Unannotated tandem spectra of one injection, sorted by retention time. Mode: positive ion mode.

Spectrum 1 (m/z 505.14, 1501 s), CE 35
257.14|100
258.19|14
385.04|3
419.09|6

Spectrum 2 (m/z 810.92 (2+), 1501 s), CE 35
666.03|15
666.86|4
679.84|40
680.50|29
681.46|5
722.71|18
723.64|3
728.23|5
736.65|100
737.60|16
787.82|13
788.63|11
793.26|9
994.49|6
1065.53|10
1066.55|5
1164.53|19
1165.58|10
1166.60|3
1221.64|8
1222.67|6

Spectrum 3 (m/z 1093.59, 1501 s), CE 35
365.50|7
405.45|20
406.59|5
423.32|73
424.37|24
441.42|31
442.40|7
501.02|4
555.22|8
573.35|5
581.37|85
582.41|28
583.46|9
599.26|100
600.30|34
601.30|6
617.38|5
731.05|9
731.95|4
748.40|3
749.06|36
750.02|14
753.16|3
767.46|4
797.10|4
929.08|30
930.17|11

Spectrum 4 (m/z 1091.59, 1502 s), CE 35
311.18|4
359.45|4
365.58|5
403.63|6
405.43|27
423.23|65
441.30|26
457.24|3
485.84|4
537.23|4
555.05|5
581.36|60
599.25|100
677.52|5
713.21|6
731.17|11
731.77|5
749.12|21
796.87|6
914.97|4
929.21|30
940.98|5
958.43|3

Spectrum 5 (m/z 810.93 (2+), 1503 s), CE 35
666.17|17
667.21|3
680.11|54
681.06|8
722.33|5
723.07|8
727.72|5
736.60|100
737.59|19
788.12|15
788.93|3
792.82|3
793.66|9
994.59|4
1065.49|7
1066.54|5
1164.57|16
1165.61|11
1166.59|4
1221.61|8
1222.66|6

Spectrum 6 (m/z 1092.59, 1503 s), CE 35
322.46|6
325.08|4
335.31|3
365.47|6
379.38|4
405.38|21
406.44|7
411.23|3
417.51|4
423.36|92
424.35|9
441.46|36
442.33|5
443.43|4
457.21|3
500.96|4
519.29|4
537.53|4
555.11|11
572.11|3
573.11|8
574.25|5
581.33|100
582.54|23
598.64|7
599.26|83
600.40|13
616.93|9
617.85|7
731.40|9
748.91|22
766.83|5
911.29|9
929.13|21
930.15|7

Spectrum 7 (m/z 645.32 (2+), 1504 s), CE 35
205.19|6
309.28|5
331.36|4
379.96|5
385.19|15
389.39|4
394.22|24
403.03|5
470.18|23
473.71|4
475.88|7
476.56|4
481.99|39
490.90|6
543.08|4
564.16|6
565.17|11
566.60|3
572.10|100
572.81|5
615.12|4
625.38|6
758.81|4
777.11|8
787.16|7
795.30|5
805.14|43
806.14|6
813.09|16
939.06|21
940.32|5
958.91|12
963.03|4
981.18|27
982.25|7
1084.87|4

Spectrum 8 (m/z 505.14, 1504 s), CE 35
257.13|100
258.22|12
385.15|3
419.05|5

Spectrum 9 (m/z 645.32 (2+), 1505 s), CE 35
331.20|3
380.10|4
385.07|7
389.28|3
394.11|15
402.89|6
439.35|4
470.16|18
473.39|6
481.92|22
482.63|3
491.08|8
543.17|10
563.42|6
564.09|5
565.23|8
572.20|100
583.11|8
625.33|5
758.97|3
787.19|8
805.14|26
813.11|6
939.15|16
940.12|4
959.06|5
981.08|21
982.08|3
1085.15|4

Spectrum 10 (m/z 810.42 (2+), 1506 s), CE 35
665.89|12
666.64|9
679.79|32
680.40|28
681.12|11
722.41|10
723.22|9
727.69|4
736.64|100
737.57|17
788.11|15
788.94|3
793.30|10
794.30|5
994.47|6
1065.56|9
1066.56|3
1164.60|19
1165.56|11
1166.56|6
1221.59|8
1222.60|7

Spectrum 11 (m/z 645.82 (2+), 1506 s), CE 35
204.95|3
305.19|3
309.01|4
331.15|6
385.08|8
394.17|14
402.85|4
461.88|4
470.05|12
470.71|5
473.17|4
476.24|5
481.90|17
482.59|9
491.20|6
543.04|4
554.87|3
563.13|5
563.95|7
565.03|10
566.17|3
572.23|100
626.34|4
741.35|3
776.96|4
787.10|6
787.96|4
805.26|19
806.35|6
813.19|7
939.14|6
959.13|7
981.09|24
982.39|6
1085.23|4

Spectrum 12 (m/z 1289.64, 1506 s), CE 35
403.60|36
421.56|31
457.03|14
481.17|10
565.13|9
583.25|29
597.37|19
601.09|21
601.82|13
615.45|12
651.27|19
741.17|29
759.45|13
769.54|10
776.99|14
787.31|15
805.17|60
939.33|20
951.53|17
963.24|32
981.20|68
1109.12|10
1127.07|52
1143.19|100
1153.00|19
1179.22|13
1185.27|30
1192.39|27
1201.76|36
1219.78|25
1226.14|28
1233.39|21
1242.37|26
1245.17|32
1255.32|33
1267.15|58

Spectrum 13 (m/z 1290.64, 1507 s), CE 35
421.52|19
439.52|31
449.64|12
457.17|10
475.26|11
565.35|10
583.32|12
597.38|23
601.20|26
740.84|12
747.37|9
759.24|16
776.65|18
777.30|15
787.19|16
788.26|9
805.19|100
806.24|26
812.69|9
939.22|26
950.87|14
963.33|23
967.42|10
981.19|63
982.05|18
986.58|17
1109.00|12
1128.27|9
1142.97|43
1143.68|34
1198.78|13
1204.91|10
1216.61|16
1227.68|21
1250.94|26
1262.32|11

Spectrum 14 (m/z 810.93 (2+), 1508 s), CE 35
538.32|3
665.90|15
666.57|17
679.85|51
680.57|55
681.51|8
714.12|3
722.39|16
723.06|14
727.67|9
728.41|6
736.34|95
737.12|100
738.00|7
780.18|3
788.15|31
789.06|5
792.83|6
793.67|13
794.58|3
994.56|6
995.55|6
1065.58|13
1066.64|6
1067.58|5
1164.62|26
1165.63|16
1166.55|3
1221.67|11
1222.61|9
1223.66|3

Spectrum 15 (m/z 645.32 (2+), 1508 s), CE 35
187.19|10
331.10|14
353.34|7
393.47|12
394.30|12
403.04|14
439.78|12
453.39|7
469.99|16
473.05|10
476.19|13
481.96|59
490.98|11
517.47|8
521.25|7
543.16|12
553.75|17
563.59|7
565.45|16
571.48|30
572.19|100
583.08|9
615.29|9
625.54|18
626.34|11
787.12|13
788.24|7
803.12|15
805.21|64
806.21|12
813.30|13
938.79|26
939.68|11
959.05|7
981.15|32
981.86|14

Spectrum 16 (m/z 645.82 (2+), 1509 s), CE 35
187.22|8
331.28|6
394.08|15
402.70|8
403.47|11
413.78|7
439.30|5
461.93|8
469.96|8
470.69|8
473.30|17
475.87|6
481.92|74
482.69|10
483.94|7
486.92|6
490.78|6
491.40|8
543.14|8
563.71|27
565.11|22
572.04|100
572.76|34
583.39|11
626.39|12
803.24|7
805.01|32
805.65|16
806.48|14
813.16|11
938.94|7
940.28|12
959.11|6
981.07|30
982.39|15
1085.11|11

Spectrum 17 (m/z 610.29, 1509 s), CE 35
195.04|13
236.21|7
361.18|6
365.23|10
366.28|3
368.20|12
395.21|4
397.29|100
398.27|23
434.24|4
436.30|17
448.27|87
449.30|22
577.31|21
578.26|8
591.41|3

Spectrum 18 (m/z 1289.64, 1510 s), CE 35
423.52|5
439.10|11
491.48|16
523.26|13
564.40|25
567.29|10
580.99|14
583.67|20
597.28|15
615.26|16
631.88|20
633.41|14
777.61|19
787.19|31
793.20|31
794.11|62
805.44|23
811.23|40
937.02|10
939.02|13
980.70|24
981.70|15
1059.79|10
1062.26|20
1081.69|16
1089.08|14
1109.09|14
1125.27|45
1143.29|51
1146.19|25
1194.57|24
1195.51|50
1197.37|42
1225.74|71
1226.49|100
1267.97|37

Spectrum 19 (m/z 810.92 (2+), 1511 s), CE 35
308.23|5
439.24|4
456.25|3
666.11|32
667.21|6
671.18|3
679.84|49
680.61|44
681.56|6
722.35|15
723.14|13
727.62|6
728.53|5
736.36|90
737.12|100
737.98|11
780.76|3
788.12|24
789.14|10
793.30|11
794.18|10
994.51|5
995.54|3
1065.60|11
1066.54|5
1164.56|33
1165.55|17
1166.65|6
1221.59|11
1222.67|9
1223.68|4

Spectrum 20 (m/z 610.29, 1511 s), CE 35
174.32|3
195.21|18
236.15|7
361.23|18
362.25|3
365.29|11
366.38|4
368.33|9
380.32|3
395.43|5
396.60|10
397.29|95
398.38|24
436.23|13
437.29|3
448.24|100
449.24|24
450.33|5
577.38|26
578.40|8
591.48|3
592.37|4

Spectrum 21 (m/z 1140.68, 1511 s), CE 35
1010.62|6
1053.78|4
1081.64|100
1082.66|64
1083.59|25
1084.62|8
1112.70|4
1121.66|44
1122.61|23
1123.68|18
1124.79|3

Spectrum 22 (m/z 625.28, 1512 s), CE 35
195.12|3
381.29|7
382.34|4
395.31|13
396.32|4
411.37|5
412.67|7
413.27|50
414.28|8
593.29|16
594.35|4
607.35|100
608.34|37

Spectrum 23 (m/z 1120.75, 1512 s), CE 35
486.73|6
647.28|8
648.21|12
665.40|41
666.47|47
667.52|7
821.40|7
860.67|6
892.35|8
893.36|16
965.61|4
1044.41|36
1045.13|12
1064.09|3
1083.93|4
1084.67|14
1085.69|4
1101.55|35
1102.57|100
1103.58|13

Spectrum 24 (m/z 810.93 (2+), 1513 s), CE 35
308.27|4
666.14|16
667.16|4
680.12|53
680.99|12
722.44|8
723.13|8
727.71|5
736.64|100
737.46|13
738.10|8
788.15|16
789.09|4
792.88|3
793.67|8
994.51|5
1065.56|9
1066.53|5
1164.58|19
1165.62|12
1166.63|4
1221.61|7
1222.65|5

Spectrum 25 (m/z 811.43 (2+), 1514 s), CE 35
666.14|15
667.07|4
680.11|54
681.03|13
722.70|16
723.46|5
727.81|6
736.65|100
737.71|18
788.16|14
789.07|3
793.23|9
994.43|4
1065.59|9
1066.58|5
1164.63|17
1165.59|10
1166.64|4
1221.65|7
1222.68|5

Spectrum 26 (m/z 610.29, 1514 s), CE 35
195.16|18
236.11|7
361.16|13
362.28|4
365.19|15
366.27|5
368.25|12
369.36|4
395.43|4
396.59|12
397.29|93
398.28|22
436.17|14
448.32|100
449.31|23
577.29|22
578.37|10
591.32|3

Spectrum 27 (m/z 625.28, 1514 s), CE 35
195.16|7
322.33|3
363.16|3
381.32|14
395.34|21
396.33|5
411.30|9
413.28|61
414.35|11
450.25|3
593.40|18
594.30|5
607.30|100
608.30|40

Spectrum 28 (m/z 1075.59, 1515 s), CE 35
309.25|11
365.31|14
395.42|6
403.73|7
405.40|9
421.59|5
423.44|79
439.37|6
440.33|6
441.33|24
443.38|7
477.31|4
507.11|5
519.67|7
533.32|4
537.47|8
541.39|4
555.18|19
580.81|12
581.52|87
599.30|64
605.46|18
711.59|5
731.21|4
737.27|37
748.71|10
760.86|5
766.00|9
767.03|11
779.14|5
811.18|6
837.82|10
911.24|6
913.19|9
929.08|100
976.21|14

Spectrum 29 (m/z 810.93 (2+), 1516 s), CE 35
290.30|4
308.32|7
421.28|3
538.21|5
665.97|23
666.76|16
671.25|4
679.84|58
680.59|48
681.56|9
722.42|10
723.15|12
723.97|4
727.78|13
728.62|6
736.43|100
737.11|86
737.93|9
788.19|24
789.11|7
793.23|14
794.06|5
994.52|9
995.53|4
1065.57|21
1066.56|10
1067.59|3
1164.54|26
1165.58|20
1166.59|5
1221.61|13
1222.66|8
1223.65|4
1358.61|3

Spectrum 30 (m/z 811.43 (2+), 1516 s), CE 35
308.31|4
666.18|16
667.09|3
680.14|52
681.08|12
722.66|12
723.63|3
727.78|6
736.66|100
737.63|27
788.18|19
789.19|4
793.11|8
794.19|5
994.60|4
1065.57|7
1066.60|4
1164.60|19
1165.64|9
1166.62|4
1221.60|8
1222.64|6

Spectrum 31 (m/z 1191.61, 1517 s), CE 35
361.55|20
375.00|6
378.40|14
421.49|44
423.86|51
439.39|67
441.68|7
457.43|46
458.18|18
553.22|25
554.80|6
568.26|6
571.39|9
579.63|24
582.43|6
597.49|38
599.30|8
615.41|100
617.18|7
632.77|7
633.39|10
673.62|9
685.27|13
703.48|7
711.48|14
813.09|12
838.55|9
861.27|6
899.56|10
1009.84|8
1097.58|17
1098.77|36
1101.69|43
1102.47|40
1110.17|11
1115.71|21

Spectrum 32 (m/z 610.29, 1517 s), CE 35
195.13|17
236.31|7
361.15|6
365.17|10
366.27|4
368.28|10
369.33|3
395.28|4
397.20|100
398.30|24
399.33|3
434.34|3
436.18|13
448.30|95
449.29|23
450.35|6
577.32|22
578.32|9
592.46|4

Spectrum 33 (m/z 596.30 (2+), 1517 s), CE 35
169.25|10
180.97|18
229.25|8
277.45|14
289.27|9
294.55|32
323.23|11
339.60|16
349.36|17
361.02|9
365.17|42
382.11|65
398.10|14
402.82|10
415.25|9
434.47|100
435.39|52
442.95|38
473.11|24
484.69|19
489.10|9
491.56|22
503.56|44
509.65|72
523.18|38
556.85|21
560.20|12
561.15|23
563.53|15
575.33|11
578.32|15
578.95|93
812.99|65
814.49|20
817.60|25
989.57|22

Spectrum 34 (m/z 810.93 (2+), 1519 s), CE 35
308.36|4
665.94|10
666.58|8
680.11|70
681.04|10
722.40|7
723.21|10
727.58|6
736.62|100
737.63|22
788.21|14
789.11|3
792.79|6
793.66|7
994.48|5
995.58|3
1065.53|9
1066.66|4
1164.63|19
1165.66|13
1166.61|4
1221.59|11
1222.61|7

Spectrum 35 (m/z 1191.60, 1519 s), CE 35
365.50|8
379.01|11
381.18|26
391.32|8
395.25|9
421.39|94
422.67|20
423.40|19
429.27|11
439.37|100
457.21|64
469.28|17
486.54|14
517.42|23
561.37|7
572.04|17
579.48|42
597.38|23
615.43|54
667.12|16
686.32|9
703.33|23
721.11|12
739.49|18
811.69|39
813.25|22
835.56|15
853.47|10
861.48|11
941.17|10
944.61|8
1087.70|10
1097.51|19
1101.40|33
1103.27|12
1155.05|16

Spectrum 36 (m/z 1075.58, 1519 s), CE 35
365.45|5
405.38|21
421.37|3
423.36|93
441.30|32
537.40|4
581.44|68
590.64|5
599.30|74
731.41|10
737.12|9
748.43|10
749.08|16
766.72|4
928.56|6
929.19|100

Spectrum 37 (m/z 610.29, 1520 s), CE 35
195.16|17
236.26|9
365.16|13
366.37|5
368.34|10
369.24|4
396.56|10
397.30|100
398.34|24
399.30|4
434.23|4
436.15|13
437.26|3
448.23|98
449.27|20
450.24|4
577.35|23
578.39|9
591.33|3
592.32|3

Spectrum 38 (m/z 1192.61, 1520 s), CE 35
370.21|10
381.34|11
392.39|8
405.47|10
421.50|37
439.58|100
455.39|11
456.92|11
457.53|38
500.80|9
571.36|21
572.00|8
579.50|9
615.34|99
616.43|25
633.13|34
650.67|9
667.44|10
721.01|8
794.92|8
798.92|19
811.41|9
813.20|60
816.45|9
834.32|17
835.21|20
836.07|8
852.93|16
879.15|20
1011.26|17
1028.75|11
1097.74|10
1098.37|10
1101.55|24
1102.35|16
1103.66|13

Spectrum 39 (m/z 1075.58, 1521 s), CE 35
365.48|4
405.40|26
422.88|6
423.55|85
441.42|45
537.46|5
551.56|3
581.45|85
599.28|88
616.99|4
713.35|5
731.27|10
737.00|13
748.80|23
766.80|3
913.22|5
928.77|25
929.37|100

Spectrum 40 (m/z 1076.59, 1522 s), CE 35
365.48|4
405.37|13
406.53|3
423.34|64
424.35|9
441.29|33
458.99|3
555.31|3
581.25|50
582.40|11
599.26|64
600.45|10
617.07|5
713.28|4
731.36|6
737.09|8
748.46|9
749.09|19
750.17|5
767.12|6
913.03|3
929.15|100
930.29|19

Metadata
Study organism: Glycine max
Instrument: LTQ-FT (Thermo Fisher Scientific)
This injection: organism: Glycine max; cultivar: Tanbakuro; tissue: green seed
Title: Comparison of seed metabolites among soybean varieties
